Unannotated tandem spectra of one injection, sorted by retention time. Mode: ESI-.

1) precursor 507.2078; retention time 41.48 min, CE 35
461.3091 (100)

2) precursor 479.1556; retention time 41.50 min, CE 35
317.1694 (100), 359.1591 (34), 316.3417 (31), 179.0444 (10), 327.2373 (10), 285.1721 (8), 341.1426 (6), 299.1197 (5), 315.2538 (4), 300.1669 (3)

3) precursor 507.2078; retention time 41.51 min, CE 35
461.2881 (100)

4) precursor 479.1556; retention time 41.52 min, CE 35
317.1168 (100), 359.1271 (31), 316.1671 (22), 179.0261 (9), 327.0937 (8), 285.2294 (7), 341.2609 (5), 299.1555 (5), 435.0905 (4), 315.0750 (3)

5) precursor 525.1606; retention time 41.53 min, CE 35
349.2184 (100), 350.1981 (82), 508.1814 (26), 464.1577 (21), 507.2702 (19), 490.3055 (16), 504.1694 (16), 484.8906 (10), 505.8688 (6), 347.2806 (5)

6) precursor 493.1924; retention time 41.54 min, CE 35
199.0269 (100), 155.0469 (16), 293.1529 (9)

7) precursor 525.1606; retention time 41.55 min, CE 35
349.1933 (100), 350.2830 (85), 508.1827 (39), 331.2297 (10), 482.4466 (10), 463.3387 (9), 490.2221 (8), 484.3917 (8), 464.4258 (7), 374.2884 (6)

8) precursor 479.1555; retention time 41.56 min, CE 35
317.1475 (100), 359.1607 (32), 316.2427 (24), 327.2083 (10), 179.0874 (9), 285.1829 (7), 341.2069 (6), 299.1357 (5), 315.2686 (4), 300.1319 (3)

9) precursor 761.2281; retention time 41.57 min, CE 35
743.4847 (100), 742.7271 (66), 698.8433 (64), 701.3422 (60), 679.2462 (56), 725.2707 (55), 281.0228 (51), 717.2239 (46), 751.9589 (45), 431.0734 (39)

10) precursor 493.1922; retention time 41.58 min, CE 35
199.0883 (100), 155.1324 (22), 293.1562 (8)

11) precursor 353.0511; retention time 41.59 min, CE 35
184.9994 (100), 140.8178 (10), 167.0153 (3)

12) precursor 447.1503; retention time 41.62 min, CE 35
403.0971 (100), 401.1755 (39), 285.1428 (18), 428.8842 (16), 341.2017 (13), 309.1248 (11), 359.2719 (10), 385.1754 (9), 279.2856 (9), 323.3435 (8)

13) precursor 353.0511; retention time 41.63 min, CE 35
185.0130 (100), 140.9667 (11)

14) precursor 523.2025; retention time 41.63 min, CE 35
361.2082 (100), 199.1244 (44), 301.1605 (20), 270.8826 (5), 347.3669 (5), 241.1971 (5), 155.1074 (5)

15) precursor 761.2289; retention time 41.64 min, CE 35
675.2042 (100), 613.3049 (69), 615.2875 (67), 715.9725 (60), 742.5491 (58), 715.2061 (54), 585.3899 (47), 289.1575 (43), 457.4052 (38), 553.3190 (34)

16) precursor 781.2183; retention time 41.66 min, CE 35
737.2763 (100)

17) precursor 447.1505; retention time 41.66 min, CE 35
403.1817 (100), 401.1497 (41), 359.1488 (27), 429.3144 (24), 385.3706 (18), 285.0920 (17), 411.1919 (17), 315.0413 (12), 303.2153 (11), 243.0493 (11)

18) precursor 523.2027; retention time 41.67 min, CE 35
361.1326 (100), 199.1281 (39), 301.2222 (19), 271.0613 (8), 155.0764 (6), 241.1216 (4), 479.2360 (3)

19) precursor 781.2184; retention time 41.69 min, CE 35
737.2881 (100)

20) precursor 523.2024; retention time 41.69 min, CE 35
361.1088 (100), 199.0577 (38), 301.1286 (19), 270.9152 (5), 155.1018 (4), 241.1782 (4)

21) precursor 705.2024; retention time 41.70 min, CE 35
281.1030 (100), 311.1578 (22), 686.5120 (11), 687.4088 (10), 513.2424 (10), 661.3710 (10), 660.3341 (9), 543.1838 (8), 609.2476 (6), 379.1736 (5)

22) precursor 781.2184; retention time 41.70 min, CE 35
737.3201 (100), 738.2707 (28)

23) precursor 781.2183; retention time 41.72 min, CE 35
737.2867 (100)

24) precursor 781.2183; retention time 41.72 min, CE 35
738.3248 (100), 737.3282 (54)

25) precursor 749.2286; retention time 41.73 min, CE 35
325.1970 (100), 730.9507 (10), 705.3596 (7), 543.1111 (5), 701.1365 (5), 703.5527 (4)

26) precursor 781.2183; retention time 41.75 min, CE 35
737.2811 (100), 738.3030 (39)

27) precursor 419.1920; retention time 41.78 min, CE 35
345.2469 (100), 383.3581 (23), 365.2567 (6), 401.4288 (6), 257.1712 (5), 239.0108 (4), 373.2257 (4)

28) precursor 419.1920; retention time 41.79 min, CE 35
345.2647 (100), 383.3907 (21), 239.1771 (12), 365.2316 (10), 401.3643 (5), 359.2593 (3), 327.0633 (3), 373.0144 (3)

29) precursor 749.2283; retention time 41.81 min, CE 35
325.1773 (100), 705.1254 (20), 563.2763 (6), 731.5071 (5), 331.1960 (4), 652.9340 (4), 525.3766 (3)

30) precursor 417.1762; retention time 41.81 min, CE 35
373.2516 (100), 345.2178 (98), 357.2114 (79), 335.2328 (39), 137.1084 (38), 273.2087 (35), 399.3822 (34), 355.3504 (32), 269.3209 (30), 387.2379 (28)

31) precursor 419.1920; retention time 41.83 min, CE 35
345.3931 (100), 383.2649 (24), 365.3327 (15), 401.4000 (9), 239.2334 (7), 201.1596 (3)

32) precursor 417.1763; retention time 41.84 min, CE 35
345.2199 (100), 399.2260 (48), 357.2013 (36), 373.1460 (30), 386.9297 (30), 329.3787 (17), 343.3793 (14), 273.1767 (14), 269.1417 (12), 381.3272 (12)

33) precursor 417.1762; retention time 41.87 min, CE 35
345.1481 (100), 399.1926 (84), 373.1270 (52), 357.2481 (42), 269.0839 (28), 259.1091 (16), 343.0916 (12), 387.2392 (10), 271.2255 (10), 188.2373 (10)

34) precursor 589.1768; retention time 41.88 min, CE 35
545.2718 (100), 571.3184 (21), 417.2441 (14), 399.1443 (12), 543.2458 (5), 569.3068 (5), 189.1488 (3), 285.1047 (3), 527.4274 (3)

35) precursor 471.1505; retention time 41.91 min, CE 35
383.1888 (100)

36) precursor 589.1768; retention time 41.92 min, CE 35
545.3289 (100), 571.3004 (17), 417.1173 (13), 399.2355 (8), 373.2698 (4), 429.2839 (3), 553.4522 (3), 569.4019 (3)

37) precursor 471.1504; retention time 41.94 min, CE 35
383.2000 (100)

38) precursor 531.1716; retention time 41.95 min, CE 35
337.1898 (100), 319.1682 (48), 193.0904 (35), 277.1700 (31), 487.0720 (19), 217.0032 (18), 178.0335 (16), 513.3391 (14), 163.0409 (11), 445.2134 (9)

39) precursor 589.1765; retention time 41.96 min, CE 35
545.2772 (100), 571.3094 (21), 417.2723 (11), 399.2302 (11), 547.2806 (4), 285.1273 (3)

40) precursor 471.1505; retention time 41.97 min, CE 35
383.2043 (100)

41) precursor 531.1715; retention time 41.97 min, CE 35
337.2333 (100), 277.1368 (40), 193.0129 (31), 319.2531 (26), 487.1445 (26), 217.1055 (23), 157.0933 (10), 174.9397 (8), 177.9867 (8), 162.9785 (7)

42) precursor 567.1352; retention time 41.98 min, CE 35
507.2917 (100), 356.8274 (66), 459.1594 (53), 523.3703 (50), 439.0416 (49), 486.1537 (44), 429.2473 (35), 435.6992 (31), 509.1539 (30), 342.2449 (28)

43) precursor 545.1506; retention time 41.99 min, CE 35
417.1689 (100), 399.1663 (71), 501.2326 (31), 373.1237 (27), 527.2947 (8), 241.0790 (6), 285.1823 (6), 269.1564 (3)

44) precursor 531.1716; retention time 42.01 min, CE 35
337.2077 (100), 277.0975 (50), 193.1177 (38), 319.1762 (32), 216.8825 (27), 513.2595 (19), 487.1734 (15), 178.0666 (10), 285.0651 (8), 156.9621 (8)

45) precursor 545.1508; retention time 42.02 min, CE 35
417.1617 (100), 399.1745 (75), 501.2736 (34), 373.2631 (32), 527.2383 (9), 241.0878 (9), 285.0424 (7), 413.2610 (3), 269.0648 (3)

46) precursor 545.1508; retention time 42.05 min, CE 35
417.1627 (100), 399.1414 (72), 501.2282 (35), 373.1810 (32), 527.2082 (8), 241.0802 (7), 285.1555 (6), 193.1013 (4), 337.0924 (4), 269.1632 (3)

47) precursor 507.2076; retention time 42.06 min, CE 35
461.3014 (100), 327.2592 (26), 459.3046 (17), 489.2292 (7), 462.7704 (5), 389.2583 (4), 447.2572 (4)

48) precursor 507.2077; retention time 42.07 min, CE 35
461.3245 (100), 327.1618 (23), 459.2727 (17), 489.3952 (10), 193.1693 (5), 462.7676 (5), 331.3891 (5), 389.1694 (4)

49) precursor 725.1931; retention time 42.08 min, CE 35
545.2035 (100), 269.0564 (75), 563.3237 (22), 605.3054 (20), 431.2715 (20), 311.1512 (6)

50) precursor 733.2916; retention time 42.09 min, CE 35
571.3458 (100), 395.3800 (73), 715.3821 (54), 377.3323 (14), 553.3253 (13), 233.2306 (12), 509.2991 (9), 491.3713 (6), 697.2746 (4), 673.4975 (3)

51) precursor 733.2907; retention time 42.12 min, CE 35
571.3212 (100), 395.3097 (79), 715.4540 (62), 233.1610 (16), 553.3070 (13), 377.3668 (13), 509.3307 (10), 491.3823 (7), 673.4483 (4), 689.4320 (3)

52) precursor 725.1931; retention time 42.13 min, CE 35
545.3267 (100), 269.0903 (78), 431.1946 (22), 563.2744 (18), 605.3423 (14)

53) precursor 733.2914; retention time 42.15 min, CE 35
571.3193 (100), 715.3953 (60), 395.2694 (54), 553.3904 (17), 377.3658 (11), 509.4199 (9), 491.3770 (8), 233.1559 (8), 673.3420 (5)

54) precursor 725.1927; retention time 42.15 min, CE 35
545.2241 (100), 269.0852 (70), 431.2271 (25), 563.2835 (16), 605.3410 (13), 311.1142 (3)

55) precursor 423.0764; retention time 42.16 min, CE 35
242.9767 (100), 259.0784 (52), 379.2123 (37), 337.1381 (18), 341.1784 (15), 240.9954 (13), 178.9326 (9), 135.0158 (4), 168.9894 (4), 405.1709 (3)

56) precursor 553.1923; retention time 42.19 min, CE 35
357.1615 (100), 535.2137 (6)

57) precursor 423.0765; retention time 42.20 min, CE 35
242.9494 (100), 259.0423 (52), 379.1382 (33), 240.9524 (18), 341.1985 (16), 337.1589 (13), 179.0653 (10), 135.0674 (4), 348.3340 (3)

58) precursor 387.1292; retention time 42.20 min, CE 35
341.1075 (100), 369.1570 (11), 327.2426 (6), 343.2545 (6), 225.2091 (5), 301.1985 (4), 297.1674 (4)

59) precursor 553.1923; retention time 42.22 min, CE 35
357.1616 (100), 535.2907 (4)

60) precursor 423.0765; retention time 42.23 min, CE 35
243.0801 (100), 259.0515 (50), 379.1349 (30), 341.1245 (15), 240.9893 (13), 178.9805 (11), 337.1933 (11), 135.0664 (4)

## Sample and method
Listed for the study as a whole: Petroselinum crispum, blank sample
Mass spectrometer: LTQ-FT (Thermo Fisher Scientific)
Sample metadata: cultivar: Paramount; organism: Petroselinum crispum; treatment: cultivation shelf grown, 34S labeled
Title: LC-MS analysis of parsley
Accession: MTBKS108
